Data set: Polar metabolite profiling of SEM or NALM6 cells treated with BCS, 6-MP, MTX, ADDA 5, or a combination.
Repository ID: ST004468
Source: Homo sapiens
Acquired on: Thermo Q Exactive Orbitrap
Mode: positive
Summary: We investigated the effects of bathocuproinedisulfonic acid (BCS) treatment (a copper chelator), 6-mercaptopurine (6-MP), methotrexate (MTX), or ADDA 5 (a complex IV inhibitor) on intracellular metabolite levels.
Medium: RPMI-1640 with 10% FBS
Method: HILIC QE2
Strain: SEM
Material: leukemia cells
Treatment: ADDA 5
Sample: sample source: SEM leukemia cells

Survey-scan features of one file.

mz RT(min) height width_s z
380.984 5.09 2.1e5 68 -
274.103 5.09 1.9e5 55 -
454.017 5.09 1.4e5 20 -
181.108 5.12 1.5e6 19 -
128.082 5.12 1.4e6 7 -
192.124 5.12 1.4e6 26 -
112.051 5.12 1.4e6 19 -
155.093 5.12 1.4e6 19 -
154.098 5.12 1.4e6 19 -
107.060 5.12 1.3e6 12 -
126.066 5.12 1.3e6 32 -
115.087 5.12 1.2e6 17 -
225.069 5.12 1.2e6 7 -
124.083 5.12 1.2e6 10 -
156.077 5.12 1.1e6 17 -
100.087 5.12 1.1e6 19 -
114.066 5.12 1.1e6 17 -
169.108 5.12 1.0e6 12 -
117.066 5.12 1.0e6 17 -
130.098 5.12 1.0e6 7 -
197.103 5.12 9.4e5 82 -
84.056 5.12 8.9e5 19 -
152.082 5.12 8.8e5 28 -
99.092 5.12 8.7e5 17 -
109.076 5.12 8.5e5 17 -
208.119 5.12 8.4e5 17 -
158.092 5.12 8.3e5 12 -
127.087 5.12 8.1e5 12 -
167.129 5.12 8.0e5 10 -
183.124 5.12 7.8e5 10 -
144.077 5.12 6.6e5 7 -
194.104 5.12 6.5e5 17 -
193.109 5.12 6.3e5 17 -
170.092 5.12 6.1e5 17 -
150.055 5.12 6.0e5 25 -
102.066 5.12 5.8e5 7 -
99.068 5.12 5.5e5 16 -
75.055 5.12 5.0e5 35 -
222.135 5.12 5.0e5 9 -
156.113 5.12 4.7e5 13 -
